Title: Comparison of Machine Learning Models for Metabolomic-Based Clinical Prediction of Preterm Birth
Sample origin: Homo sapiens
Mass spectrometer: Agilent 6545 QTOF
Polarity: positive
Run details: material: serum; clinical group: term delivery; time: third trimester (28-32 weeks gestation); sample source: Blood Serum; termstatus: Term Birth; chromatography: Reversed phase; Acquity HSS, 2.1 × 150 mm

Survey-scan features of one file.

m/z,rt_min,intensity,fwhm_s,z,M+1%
123.964,14.05,3.0e2,9,-,-
519.401,14.08,4.7e2,4,-,-
460.268,14.10,5.5e2,15,-,-
382.224,14.10,3.0e2,4,-,-
274.273,14.11,3.8e2,22,-,-
240.232,14.11,2.8e2,8,-,-
352.896,14.12,2.8e2,3,-,-
388.210,14.12,2.9e2,7,-,-
523.599,14.16,4.8e2,74,-,-
437.193,14.16,2.8e2,3,-,-
306.894,14.16,2.7e2,3,-,-
437.192,14.18,3.1e2,8,-,-
84.945,14.19,3.7e2,11,-,-
90.976,14.19,3.4e2,7,-,-
269.209,14.20,2.7e2,8,-,-
101.071,14.21,3.4e2,4,-,-
203.930,14.22,3.2e2,3,-,-
352.896,14.24,2.7e2,5,-,-
254.247,14.27,2.6e2,3,-,-
338.340,14.28,3.1e2,3,-,-
130.159,14.29,3.9e2,31,-,-
306.894,14.29,2.9e2,6,-,-
337.104,14.29,2.9e2,4,-,-
116.952,14.32,3.7e2,18,-,-
226.217,14.32,2.6e2,4,-,-
80.940,14.32,3.5e2,31,-,-
101.071,14.32,2.6e2,3,-,-
240.233,14.35,2.9e2,6,-,-
123.964,14.36,3.6e2,17,-,-
337.105,14.37,3.1e2,3,-,-
436.341,14.40,7.2e2,6,-,-
145.985,14.42,4.4e2,77,-,-
311.145,14.43,3.2e2,2,-,-
306.894,14.44,3.1e2,8,-,-
90.976,14.44,4.4e2,12,-,-
147.952,14.45,3.3e2,8,-,-
269.208,14.45,2.9e2,5,-,-
133.930,14.46,2.6e2,2,-,-
337.103,14.47,3.3e2,4,-,-
437.192,14.47,3.1e2,11,-,-
144.962,14.47,2.6e2,3,-,-
203.931,14.47,3.3e2,10,-,-
393.296,14.48,1.2e3,5,1,26
460.268,14.48,3.0e2,7,-,-
282.278,14.49,2.6e2,2,-,-
274.273,14.49,3.1e2,7,-,-
180.138,14.53,4.4e2,33,-,-
629.233,14.56,3.0e2,3,-,-
585.269,14.56,1.2e3,5,1,31
299.139,14.57,3.3e2,3,-,-
240.233,14.59,2.5e2,4,-,-
254.247,14.60,3.8e2,25,-,-
119.975,14.60,2.8e2,2,-,-
296.294,14.61,3.0e2,4,-,-
274.273,14.63,3.8e2,14,-,-
460.268,14.64,3.3e2,9,-,-
294.938,14.65,2.8e2,5,-,-
708.510,14.66,3.0e2,3,-,-
226.217,14.66,2.7e2,3,-,-
619.489,14.70,4.5e2,5,-,-
653.426,14.70,3.2e2,4,-,-
247.877,14.70,3.1e2,6,-,-
118.086,14.71,4.0e2,8,-,-
111.020,14.72,1.1e3,12,-,-
190.978,14.72,3.7e2,5,-,-
128.963,14.72,3.2e2,5,-,-
86.941,14.72,2.9e2,4,-,-
77.940,14.72,1.1e3,13,-,-
161.969,14.72,4.9e2,52,-,-
93.503,14.72,3.8e2,8,-,-
117.979,14.73,9.8e2,17,-,-
126.967,14.73,7.4e2,12,-,-
102.956,14.73,6.4e2,14,-,-
244.885,14.73,5.8e2,13,-,-
79.997,14.73,5.5e2,10,-,-
296.294,14.73,3.2e2,6,-,-
205.969,14.73,3.0e2,4,-,-
95.951,14.74,5.5e2,18,-,-
127.969,14.74,2.6e2,3,-,-
78.999,14.74,1.2e3,10,-,-
185.989,14.74,1.0e3,14,-,-
84.945,14.74,8.7e2,13,-,-
285.911,14.74,5.0e2,15,-,-
286.906,14.75,1.0e3,16,-,-
188.979,14.75,9.5e2,15,-,-
92.006,14.75,9.9e2,9,-,-
92.503,14.76,1.2e3,9,-,-
70.991,14.76,1.0e3,7,-,-
101.964,14.76,9.7e2,15,-,-
93.956,14.76,8.9e2,15,-,-
135.926,14.76,8.6e2,9,-,-
176.953,14.76,5.8e2,10,-,-
92.948,14.76,5.3e2,10,-,-
99.513,14.76,4.8e2,7,-,-
119.957,14.76,3.8e2,7,-,-
141.983,14.76,1.3e3,15,-,-
116.952,14.76,8.5e2,13,-,-
174.956,14.76,8.2e2,8,-,-
138.980,14.76,5.3e2,8,-,-
119.974,14.76,5.1e2,10,-,-
